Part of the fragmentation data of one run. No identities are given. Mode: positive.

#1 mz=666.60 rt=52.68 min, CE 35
343.49,"526" | 398.03,"248" | 414.46,"264" | 501.24,"1000" | 502.15,"150" | 575.32,"138" | 608.32,"406" | 617.85,"162" | 622.35,"140" | 648.74,"209"

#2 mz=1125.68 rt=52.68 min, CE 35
865.49,"19" | 995.59,"26" | 996.66,"80" | 1039.58,"42" | 1065.88,"33" | 1066.83,"325" | 1067.62,"1000" | 1097.68,"41" | 1106.99,"41" | 1107.76,"288"

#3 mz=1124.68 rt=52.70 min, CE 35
864.46,"16" | 899.60,"13" | 994.74,"16" | 995.60,"67" | 1038.64,"36" | 1062.56,"17" | 1066.53,"1000" | 1067.66,"10" | 1096.61,"33" | 1106.70,"254"

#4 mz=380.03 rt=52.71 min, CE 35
311.93,"1000"

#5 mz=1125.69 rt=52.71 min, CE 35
865.48,"14" | 950.52,"13" | 995.67,"16" | 996.56,"57" | 1039.55,"43" | 1063.68,"13" | 1065.87,"19" | 1067.53,"1000" | 1097.67,"29" | 1107.62,"244"

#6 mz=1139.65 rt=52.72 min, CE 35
914.41,"14" | 1010.46,"32" | 1053.56,"21" | 1081.57,"1000" | 1082.61,"32" | 1111.54,"30" | 1121.58,"369" | 1122.47,"11"

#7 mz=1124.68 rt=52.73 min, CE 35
864.34,"21" | 949.68,"17" | 994.57,"13" | 995.57,"64" | 1038.47,"36" | 1062.80,"11" | 1066.52,"1000" | 1067.48,"17" | 1096.74,"34" | 1106.57,"221"

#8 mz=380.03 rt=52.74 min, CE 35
311.89,"1000"

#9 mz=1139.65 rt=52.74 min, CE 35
914.53,"17" | 1010.53,"43" | 1053.72,"34" | 1081.57,"1000" | 1082.71,"15" | 1111.57,"25" | 1121.59,"394" | 1122.61,"12"

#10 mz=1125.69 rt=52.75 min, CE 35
950.57,"14" | 995.90,"15" | 996.73,"44" | 1039.54,"34" | 1063.61,"21" | 1065.86,"15" | 1067.47,"1000" | 1068.65,"14" | 1097.64,"35" | 1107.65,"229"

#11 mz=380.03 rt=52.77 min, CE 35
311.89,"1000"

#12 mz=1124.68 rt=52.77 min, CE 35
864.52,"23" | 994.72,"18" | 995.68,"67" | 1038.60,"38" | 1062.67,"20" | 1065.74,"246" | 1066.59,"1000" | 1096.72,"42" | 1105.70,"50" | 1106.63,"245"

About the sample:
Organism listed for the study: Spinacia oleracea
Acquired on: LTQ-FT (Thermo Fisher Scientific)
This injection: organism: Spinacia oleracea; cultivar: Kurohaminstarland; tissue: leaf
Title: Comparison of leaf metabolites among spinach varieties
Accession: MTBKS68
